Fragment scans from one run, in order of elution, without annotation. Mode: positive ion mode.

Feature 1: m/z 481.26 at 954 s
116.06(22)
143.08(22)
144.07(18)
244.13(17)
316.18(18)
333.63(19)
339.70(21)
344.12(32)
356.90(21)
361.68(18)
395.87(17)
418.71(17)
448.90(18)
481.26(100)

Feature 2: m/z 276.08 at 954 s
91.94(35)
115.07(34)
120.08(35)
142.01(60)
158.62(35)
170.96(45)
186.02(48)
213.98(38)
216.94(87)
226.08(34)
234.95(100)
237.94(36)
252.97(73)
261.42(37)

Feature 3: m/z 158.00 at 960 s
97.00(33)
106.51(37)
106.99(69)
115.97(72)
121.54(40)
124.97(72)
126.97(33)
133.98(100)
134.48(37)
134.94(52)
134.98(38)
142.99(73)
143.49(35)
152.95(33)

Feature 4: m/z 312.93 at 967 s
62.93(50)
125.64(48)
226.58(40)
253.99(42)
258.90(59)
259.90(45)
264.01(42)
272.88(45)
276.90(42)
282.89(47)
294.92(100)
294.97(42)
295.91(57)
310.68(48)

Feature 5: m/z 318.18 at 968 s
147.09(55)
159.09(51)
185.07(45)
188.07(65)
191.06(45)
203.91(55)
204.09(52)
205.10(100)
219.95(66)
271.92(46)
281.02(56)
299.06(45)
307.88(49)
318.17(60)

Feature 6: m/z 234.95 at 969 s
67.13(42)
103.05(31)
134.96(34)
143.04(31)
158.93(36)
168.92(33)
191.94(32)
193.59(33)
198.93(67)
216.08(31)
216.93(40)
219.56(32)
234.95(100)
235.07(47)

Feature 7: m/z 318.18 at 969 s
185.89(40)
188.07(100)
205.10(66)
205.13(36)
206.10(36)
232.94(51)
241.94(38)
248.94(38)
267.92(38)
272.43(41)
278.90(36)
290.80(38)
304.59(53)
318.18(90)

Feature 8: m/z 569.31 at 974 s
278.08(27)
354.19(34)
370.74(33)
385.21(30)
387.75(28)
419.36(27)
428.22(28)
464.93(35)
508.75(37)
534.13(30)
565.76(38)
566.98(30)
567.63(28)
569.31(100)

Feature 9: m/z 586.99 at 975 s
76.68(36)
201.12(42)
213.12(33)
226.11(73)
391.15(36)
391.19(34)
438.12(33)
467.60(34)
484.90(40)
510.95(100)
511.29(62)
579.29(38)
583.94(36)
586.67(35)

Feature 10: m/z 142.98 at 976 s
57.62(25)
101.95(32)
116.70(26)
121.96(69)
124.97(48)
125.06(34)
131.92(12)
131.96(7)
132.57(47)
133.20(14)
133.98(100)
142.99(44)
143.01(34)

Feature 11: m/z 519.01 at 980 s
100.02(50)
160.41(54)
181.09(49)
224.10(51)
226.47(59)
265.97(57)
353.18(60)
383.13(49)
448.22(60)
454.33(52)
480.47(96)
482.83(51)
498.49(100)
508.01(52)

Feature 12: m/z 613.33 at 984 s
129.11(40)
145.04(39)
254.90(34)
259.10(39)
313.18(42)
342.18(35)
370.78(33)
416.71(40)
470.84(33)
472.27(34)
499.25(37)
510.23(33)
610.77(41)
613.34(100)

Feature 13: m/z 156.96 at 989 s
47.95(34)
88.95(36)
115.97(41)
116.93(31)
116.99(31)
124.97(100)
125.47(36)
133.50(38)
133.98(93)
134.94(29)
136.48(46)
138.95(35)
141.55(57)
142.98(88)

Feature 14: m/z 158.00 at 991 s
88.95(43)
106.96(45)
106.96(40)
112.62(37)
115.97(39)
116.98(43)
124.97(100)
126.50(40)
133.98(67)
134.48(40)
142.99(60)
143.99(40)
152.96(39)
154.99(40)

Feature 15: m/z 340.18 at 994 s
111.12(46)
133.08(43)
243.08(39)
270.41(53)
277.04(49)
277.98(39)
278.94(40)
287.89(46)
289.39(44)
296.93(39)
299.91(40)
304.90(40)
340.14(61)
340.17(100)

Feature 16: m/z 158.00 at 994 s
89.45(47)
106.96(40)
106.99(60)
108.95(57)
110.52(39)
115.97(88)
120.53(42)
124.97(74)
125.48(45)
125.98(44)
127.03(47)
133.98(100)
134.98(95)
158.07(45)

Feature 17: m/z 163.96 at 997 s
66.41(31)
90.51(30)
106.96(26)
115.97(34)
124.97(100)
131.06(27)
133.98(77)
140.02(28)
140.96(30)
142.53(37)
142.98(44)
143.45(26)
146.06(34)
163.96(28)

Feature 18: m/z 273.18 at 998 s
153.07(49)
185.01(41)
185.90(35)
192.94(35)
198.93(100)
202.11(34)
216.38(32)
221.00(43)
234.95(88)
235.96(34)
248.92(41)
252.96(54)
257.98(38)
262.42(41)

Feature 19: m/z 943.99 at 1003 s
136.08(38)
203.11(38)
254.16(32)
308.09(34)
411.18(30)
463.17(34)
558.25(32)
618.33(36)
804.73(30)
827.40(34)
917.80(39)
939.92(31)
943.99(100)
944.00(86)

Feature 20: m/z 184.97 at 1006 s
77.03(22)
97.96(26)
98.46(23)
110.97(26)
115.97(49)
115.99(26)
124.97(28)
125.98(27)
133.98(100)
134.03(24)
135.97(24)
138.96(30)
142.98(40)
164.97(22)

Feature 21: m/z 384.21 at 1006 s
182.19(42)
191.12(70)
224.10(43)
261.62(46)
262.11(47)
267.36(47)
296.98(44)
324.63(42)
329.89(50)
330.73(52)
338.14(43)
339.06(48)
354.61(45)
384.20(100)

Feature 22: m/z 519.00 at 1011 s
121.89(28)
249.16(31)
426.71(33)
434.83(35)
439.26(43)
487.53(34)
489.47(31)
495.26(32)
498.49(100)
500.51(29)
507.50(28)
507.99(28)
509.94(30)
516.29(36)

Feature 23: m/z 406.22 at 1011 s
120.08(36)
132.00(39)
167.12(35)
201.08(36)
224.04(36)
328.88(43)
329.90(38)
340.67(36)
340.99(40)
349.37(46)
349.56(43)
357.86(38)
396.22(39)
406.22(100)

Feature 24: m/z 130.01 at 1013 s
125.53(100)
130.01(44)
130.05(67)
130.15(72)

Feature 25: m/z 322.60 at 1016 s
138.93(27)
145.70(32)
162.93(25)
173.08(26)
189.00(25)
192.03(22)
230.92(32)
237.99(24)
274.00(36)
289.42(34)
292.92(23)
295.93(25)
311.41(24)
322.60(100)

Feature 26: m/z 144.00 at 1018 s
57.59(49)
88.95(48)
97.96(45)
103.96(100)
104.01(56)
115.97(55)
116.93(36)
121.98(37)
123.98(39)
124.74(45)
124.98(49)
125.97(37)
132.49(56)
133.98(47)

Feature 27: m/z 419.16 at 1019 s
132.97(43)
136.06(41)
158.20(47)
166.09(54)
214.01(46)
232.13(45)
232.90(44)
243.10(45)
337.68(45)
368.63(50)
368.88(52)
375.11(49)
393.85(59)
419.14(100)

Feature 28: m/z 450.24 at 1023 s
110.87(42)
155.09(55)
257.10(41)
332.14(44)
350.86(65)
378.45(51)
396.84(45)
398.68(46)
398.85(47)
399.67(61)
414.88(52)
427.29(46)
442.83(65)
450.24(100)

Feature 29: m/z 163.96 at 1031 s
83.95(47)
98.53(41)
110.04(56)
115.97(48)
118.05(46)
122.08(47)
124.97(85)
133.98(92)
139.56(52)
142.96(46)
142.98(98)
154.96(46)
157.03(42)
163.97(100)

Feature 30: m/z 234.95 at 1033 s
134.95(21)
167.40(26)
182.94(22)
184.43(25)
191.95(27)
193.96(31)
195.09(21)
198.93(39)
200.94(23)
216.95(56)
223.11(30)
223.92(23)
231.94(22)
234.95(100)

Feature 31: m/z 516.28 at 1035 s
56.05(90)
193.17(94)
323.57(95)
386.10(79)
423.33(84)
435.55(84)
451.31(90)
454.69(94)
488.83(84)
491.82(79)
513.30(92)
514.57(92)
514.73(94)
516.27(100)

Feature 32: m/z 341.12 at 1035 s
109.07(39)
111.05(36)
114.04(37)
173.10(39)
188.92(37)
195.40(45)
196.92(38)
259.11(100)
260.91(37)
263.89(36)
291.39(62)
295.10(44)
305.09(65)
321.13(50)

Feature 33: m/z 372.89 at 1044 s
216.96(26)
296.01(28)
305.15(24)
319.37(29)
322.91(30)
325.37(25)
329.89(31)
341.96(24)
345.69(29)
347.87(26)
354.88(100)
362.39(36)
363.11(28)
369.05(26)

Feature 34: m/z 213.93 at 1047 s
120.96(25)
126.90(24)
133.98(100)
134.47(27)
134.98(45)
142.99(24)
143.98(32)
163.95(27)
177.02(26)
179.04(27)
183.54(27)
185.94(26)
191.94(56)
197.02(25)

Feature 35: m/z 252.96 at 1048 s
45.94(27)
91.10(32)
134.94(34)
142.04(29)
168.07(31)
198.93(78)
208.43(27)
210.09(27)
214.05(27)
215.42(26)
215.60(28)
216.94(62)
234.95(100)
235.95(61)

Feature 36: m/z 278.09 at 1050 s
103.06(32)
180.94(50)
180.98(43)
198.93(53)
216.94(74)
222.04(34)
234.95(100)
236.95(53)
241.42(31)
248.12(34)
252.96(44)
253.94(31)
260.09(31)
261.91(34)

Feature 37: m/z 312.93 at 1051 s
90.48(45)
133.97(48)
186.94(58)
186.98(49)
205.91(46)
214.91(48)
276.91(74)
277.91(74)
291.39(50)
294.92(66)
295.93(100)
300.40(55)
306.89(47)
311.15(50)

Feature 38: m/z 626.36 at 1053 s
125.10(35)
146.07(43)
266.62(33)
309.20(31)
360.16(32)
397.75(32)
476.29(40)
476.56(35)
479.26(31)
528.29(41)
542.58(34)
569.20(32)
606.93(31)
626.37(100)

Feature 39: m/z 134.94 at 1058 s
48.63(6)
97.95(50)
98.96(22)
106.70(51)
106.96(59)
107.46(49)
107.96(58)
116.93(37)
124.01(48)
124.97(100)
134.95(46)
134.98(59)

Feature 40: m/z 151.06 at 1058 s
61.95(40)
82.54(41)
93.78(53)
110.98(43)
116.93(45)
120.08(45)
121.54(59)
121.55(60)
130.55(45)
131.54(46)
134.94(100)
139.56(53)
148.56(43)
151.02(47)

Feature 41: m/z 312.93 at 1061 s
156.90(46)
170.97(50)
179.74(43)
258.89(76)
276.91(100)
288.42(46)
294.92(91)
295.91(51)
296.91(66)
297.37(42)
299.90(42)
311.24(45)
312.85(47)
312.93(81)

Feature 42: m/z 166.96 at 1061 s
103.05(38)
105.97(38)
125.47(43)
125.98(50)
132.49(29)
133.98(100)
134.56(39)
136.48(31)
142.51(37)
142.98(38)
144.00(29)
145.49(41)
155.97(29)
158.12(31)

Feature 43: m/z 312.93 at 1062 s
58.26(29)
158.06(27)
239.45(30)
246.00(26)
258.89(25)
259.89(28)
276.92(100)
277.21(28)
277.91(25)
283.72(28)
283.92(27)
292.89(28)
294.92(71)
312.93(40)

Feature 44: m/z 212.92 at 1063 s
115.97(80)
125.99(36)
133.98(100)
134.95(28)
138.96(28)
142.98(61)
162.63(33)
164.46(28)
166.96(33)
173.47(57)
184.96(28)
209.95(33)
212.92(44)
212.96(31)

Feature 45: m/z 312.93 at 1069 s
134.20(33)
156.90(28)
158.43(29)
208.59(27)
221.93(28)
229.93(29)
260.40(30)
262.93(28)
286.94(31)
294.92(100)
295.92(50)
299.89(30)
300.88(29)
312.93(29)

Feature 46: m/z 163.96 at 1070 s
63.00(34)
92.02(33)
106.96(35)
111.96(40)
113.97(37)
115.97(46)
124.97(73)
130.55(43)
133.98(100)
134.00(34)
137.05(38)
141.53(42)
142.98(70)
163.96(33)

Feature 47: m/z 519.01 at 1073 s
166.59(34)
281.17(35)
307.20(28)
316.07(31)
348.60(38)
418.44(50)
428.35(32)
432.84(31)
452.08(33)
470.79(33)
489.52(32)
498.50(100)
507.50(76)
519.00(35)

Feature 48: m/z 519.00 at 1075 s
206.11(37)
281.49(39)
300.64(37)
342.42(36)
361.69(38)
384.91(39)
416.84(40)
422.10(39)
454.55(43)
476.16(42)
498.50(81)
498.65(36)
507.49(100)
516.51(40)

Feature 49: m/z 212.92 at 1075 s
107.96(28)
113.97(30)
115.97(56)
124.97(56)
133.98(100)
134.49(30)
141.10(30)
142.98(45)
156.95(29)
156.98(31)
163.96(38)
173.93(47)
187.45(30)
212.92(34)

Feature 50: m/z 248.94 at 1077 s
143.28(51)
158.93(53)
182.09(56)
182.94(60)
200.95(100)
203.97(47)
204.43(47)
207.89(58)
212.10(48)
212.92(47)
223.92(50)
224.91(49)
231.44(56)
232.44(50)

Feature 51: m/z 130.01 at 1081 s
45.33(54)
88.49(66)
97.49(68)
98.97(62)
116.83(100)
116.94(78)
117.04(45)
118.92(55)
130.01(63)

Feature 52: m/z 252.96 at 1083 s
131.54(14)
149.68(15)
158.93(18)
198.92(55)
200.93(13)
214.92(16)
216.94(39)
218.93(17)
230.93(12)
234.95(100)
236.94(22)
239.94(25)
242.94(13)
252.96(26)

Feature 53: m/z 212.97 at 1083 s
107.96(51)
116.48(44)
124.97(100)
133.98(91)
134.98(43)
139.94(41)
142.99(89)
143.48(43)
154.94(44)
170.96(41)
172.97(79)
176.46(44)
184.97(49)
191.94(64)

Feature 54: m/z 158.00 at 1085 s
50.22(34)
106.96(39)
106.99(30)
115.97(55)
116.47(31)
124.98(100)
133.95(34)
133.98(62)
134.47(66)
134.98(29)
142.99(38)
143.49(32)
143.98(42)
152.95(34)

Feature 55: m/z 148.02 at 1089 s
105.95(100)
126.98(50)
127.54(40)
130.01(93)
130.03(41)
131.53(44)
133.96(39)
138.93(46)
138.95(43)
141.95(41)
143.49(40)
145.98(40)
146.12(46)
148.01(46)

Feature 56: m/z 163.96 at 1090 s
88.95(46)
97.95(45)
110.04(43)
112.54(41)
116.93(39)
124.98(100)
127.95(38)
132.96(40)
133.98(41)
136.95(84)
138.09(38)
139.56(49)
142.98(80)
154.96(41)

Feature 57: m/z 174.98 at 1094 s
97.96(21)
107.46(23)
115.97(24)
132.48(27)
133.98(22)
134.48(22)
134.94(24)
138.94(24)
138.98(25)
155.49(21)
156.97(32)
163.96(27)
167.99(24)
174.97(100)

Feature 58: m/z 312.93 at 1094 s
154.06(25)
189.00(23)
191.03(26)
206.91(23)
222.44(22)
243.18(22)
254.99(29)
259.44(24)
276.91(100)
281.07(22)
293.07(40)
294.92(77)
295.92(26)
312.93(38)

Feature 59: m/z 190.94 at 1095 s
79.65(46)
95.75(41)
112.99(49)
116.93(89)
146.99(35)
150.91(51)
152.95(47)
165.05(47)
167.04(100)
170.96(39)
171.98(39)
178.92(41)
180.47(45)
184.95(41)

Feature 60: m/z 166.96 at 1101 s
119.00(41)
124.97(40)
125.99(100)
132.50(46)
133.98(42)
135.47(38)
138.53(55)
142.03(40)
142.98(49)
144.00(43)
146.02(40)
148.04(78)
152.95(50)
157.04(42)

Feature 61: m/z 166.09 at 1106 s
57.54(39)
103.56(40)
107.01(44)
110.69(35)
133.98(100)
134.48(42)
135.46(35)
135.86(37)
136.95(42)
139.95(39)
142.98(49)
143.98(37)
147.54(35)
154.49(40)

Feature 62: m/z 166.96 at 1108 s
73.66(33)
86.97(35)
104.13(34)
106.97(39)
124.97(44)
125.99(85)
129.02(41)
133.98(100)
138.96(40)
142.98(40)
146.95(40)
147.53(38)
156.54(40)
167.03(46)

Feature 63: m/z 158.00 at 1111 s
96.95(21)
106.96(22)
106.99(32)
107.46(21)
115.97(35)
120.49(21)
120.53(21)
124.97(41)
127.51(21)
133.98(100)
134.98(24)
143.48(35)
145.49(28)
147.55(24)

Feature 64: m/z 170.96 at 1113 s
89.45(65)
106.96(88)
116.47(52)
123.09(42)
124.50(44)
124.98(42)
128.98(41)
130.01(40)
132.03(41)
134.94(50)
145.50(41)
152.96(100)
158.52(40)
163.97(48)

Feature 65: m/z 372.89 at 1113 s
184.08(24)
234.96(26)
267.59(31)
291.90(29)
298.95(30)
300.90(27)
325.37(27)
338.89(26)
342.03(31)
346.25(36)
352.88(31)
354.89(100)
361.88(28)
372.91(50)

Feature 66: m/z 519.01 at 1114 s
254.13(29)
368.20(33)
374.89(36)
420.85(30)
432.84(30)
438.17(29)
438.65(29)
454.34(29)
480.47(38)
480.50(31)
490.00(33)
498.50(100)
498.98(28)
507.49(53)

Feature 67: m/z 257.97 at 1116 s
133.97(49)
158.93(39)
196.63(44)
198.93(88)
207.62(43)
208.92(40)
215.93(43)
216.94(42)
216.95(90)
225.65(40)
226.58(40)
231.94(39)
234.95(100)
257.96(44)

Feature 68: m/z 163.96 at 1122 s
92.03(36)
106.97(33)
107.47(30)
115.97(32)
119.05(34)
124.97(52)
128.05(34)
130.56(39)
133.98(100)
134.48(36)
134.94(45)
139.32(36)
142.98(38)
150.97(31)

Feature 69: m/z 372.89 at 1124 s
229.06(36)
235.95(36)
308.90(35)
311.89(40)
318.86(72)
330.39(34)
336.16(36)
346.87(34)
350.37(40)
351.39(39)
354.03(38)
354.89(100)
355.88(50)
363.89(37)

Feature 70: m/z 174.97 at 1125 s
106.96(44)
116.94(91)
119.02(51)
124.97(46)
128.95(61)
128.99(46)
133.00(46)
133.98(48)
138.95(51)
150.34(45)
156.97(97)
163.97(52)
170.93(48)
174.97(100)

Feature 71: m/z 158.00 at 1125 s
85.15(34)
88.95(26)
88.98(35)
96.95(30)
106.99(53)
113.97(27)
115.97(46)
124.97(39)
125.00(27)
126.50(32)
126.97(28)
133.98(27)
134.48(35)
142.99(100)

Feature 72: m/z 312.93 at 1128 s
152.05(54)
186.93(42)
206.89(49)
225.96(44)
261.08(41)
276.91(76)
277.91(41)
278.91(41)
289.50(54)
294.92(100)
296.94(44)
299.90(42)
304.43(42)
312.93(71)

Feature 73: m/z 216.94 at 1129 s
61.67(39)
140.02(38)
144.99(37)
162.96(49)
167.04(47)
179.99(39)
183.06(44)
192.94(39)
193.01(41)
195.92(46)
200.95(100)
209.95(67)
214.47(56)
217.02(43)

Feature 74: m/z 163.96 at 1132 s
66.84(51)
88.95(57)
121.55(66)
124.97(100)
125.97(51)
130.55(51)
133.98(56)
134.48(56)
139.55(47)
140.56(63)
142.98(100)
147.99(46)
148.57(45)
154.96(45)

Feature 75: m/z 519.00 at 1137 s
262.13(51)
271.49(42)
389.86(43)
395.48(39)
418.95(40)
451.48(40)
452.49(47)
458.84(41)
478.68(43)
482.32(49)
498.49(100)
498.59(64)
499.01(45)
507.49(60)

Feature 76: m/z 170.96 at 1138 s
97.96(43)
117.96(37)
124.97(34)
130.01(89)
133.98(100)
134.94(68)
140.03(45)
140.47(34)
142.99(68)
147.00(34)
148.04(35)
152.95(34)
158.98(40)
170.98(37)

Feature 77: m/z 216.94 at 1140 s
97.39(56)
134.95(49)
154.60(49)
167.54(59)
171.47(45)
186.92(44)
192.47(53)
197.13(56)
200.89(53)
200.94(67)
201.45(100)
209.96(70)
214.52(51)
215.07(49)

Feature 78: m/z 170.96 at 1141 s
115.97(35)
116.93(63)
124.97(35)
130.01(100)
130.52(37)
133.98(80)
134.94(54)
136.95(34)
139.47(35)
139.56(37)
148.01(37)
152.96(54)
154.96(35)
170.96(54)

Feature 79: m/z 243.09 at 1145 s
167.05(30)
170.07(28)
172.09(47)
180.95(29)
184.94(29)
185.01(31)
198.07(100)
201.11(35)
206.03(34)
216.08(44)
230.93(29)
233.70(32)
240.45(35)
243.09(81)

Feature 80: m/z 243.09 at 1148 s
118.07(48)
120.59(53)
145.08(53)
154.02(45)
169.07(49)
170.08(48)
172.09(100)
189.56(46)
198.07(66)
198.09(43)
201.98(48)
210.60(49)
216.08(66)
243.09(91)

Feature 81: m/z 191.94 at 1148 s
105.52(62)
141.03(48)
142.05(50)
150.03(55)
163.98(48)
167.04(58)
168.03(100)
168.54(50)
170.99(50)
172.10(48)
176.54(62)
177.05(73)
179.04(56)
190.10(47)

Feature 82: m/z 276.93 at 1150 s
134.94(37)
180.94(67)
198.93(36)
198.95(32)
198.96(37)
212.91(46)
213.92(32)
215.94(33)
216.94(100)
234.00(36)
234.95(94)
235.96(33)
236.95(42)
252.96(39)

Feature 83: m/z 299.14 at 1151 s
187.93(46)
196.09(45)
200.03(46)
205.09(41)
212.92(100)
214.92(41)
222.96(53)
230.93(44)
232.93(48)
253.42(46)
257.02(50)
262.93(50)
270.42(38)
276.95(42)

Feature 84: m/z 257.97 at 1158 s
180.93(42)
194.90(43)
198.92(65)
200.93(43)
212.92(60)
213.98(39)
216.93(66)
216.94(100)
226.14(48)
229.08(42)
230.93(40)
234.95(80)
252.96(46)
257.94(41)

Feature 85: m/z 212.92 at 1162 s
106.96(35)
116.97(38)
124.97(39)
125.98(35)
133.98(100)
134.98(39)
139.82(40)
142.99(40)
144.00(37)
154.97(35)
172.98(33)
175.96(40)
181.98(36)
200.95(39)

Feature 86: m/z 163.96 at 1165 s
97.96(55)
110.03(46)
110.05(55)
112.54(57)
115.97(46)
124.97(100)
130.56(53)
133.98(78)
134.06(46)
134.48(49)
142.98(89)
146.09(45)
148.57(61)
163.95(48)

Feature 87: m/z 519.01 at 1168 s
114.59(39)
276.93(45)
299.13(39)
373.85(48)
405.92(41)
417.57(41)
438.85(45)
451.99(41)
459.83(39)
480.49(39)
498.49(100)
498.61(39)
507.50(64)
510.01(81)

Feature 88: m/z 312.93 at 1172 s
86.45(21)
114.06(21)
209.05(34)
241.99(22)
263.08(24)
269.92(22)
271.10(23)
276.91(27)
278.91(21)
290.07(20)
294.92(100)
296.97(25)
308.91(21)
312.93(44)

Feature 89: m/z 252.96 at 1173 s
58.37(15)
104.73(15)
121.28(18)
172.97(15)
173.98(17)
188.05(17)
198.93(56)
216.94(41)
221.93(24)
230.92(15)
230.94(17)
234.95(100)
236.94(28)
252.96(27)

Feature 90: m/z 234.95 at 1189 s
110.00(34)
138.96(36)
175.93(36)
185.91(38)
196.93(40)
198.05(46)
198.93(75)
200.95(39)
201.96(35)
202.97(35)
212.45(36)
216.93(94)
218.96(34)
234.95(100)

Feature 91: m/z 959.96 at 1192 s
67.66(14)
98.12(16)
228.09(21)
300.16(13)
366.16(15)
560.36(13)
625.82(17)
699.59(15)
853.11(14)
885.30(14)
885.96(16)
902.58(18)
958.05(17)
959.97(100)

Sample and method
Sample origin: Mus musculus
MS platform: maXis
Sample: material: intestine
Title: Autism MIA mouse model 20140808
Accession: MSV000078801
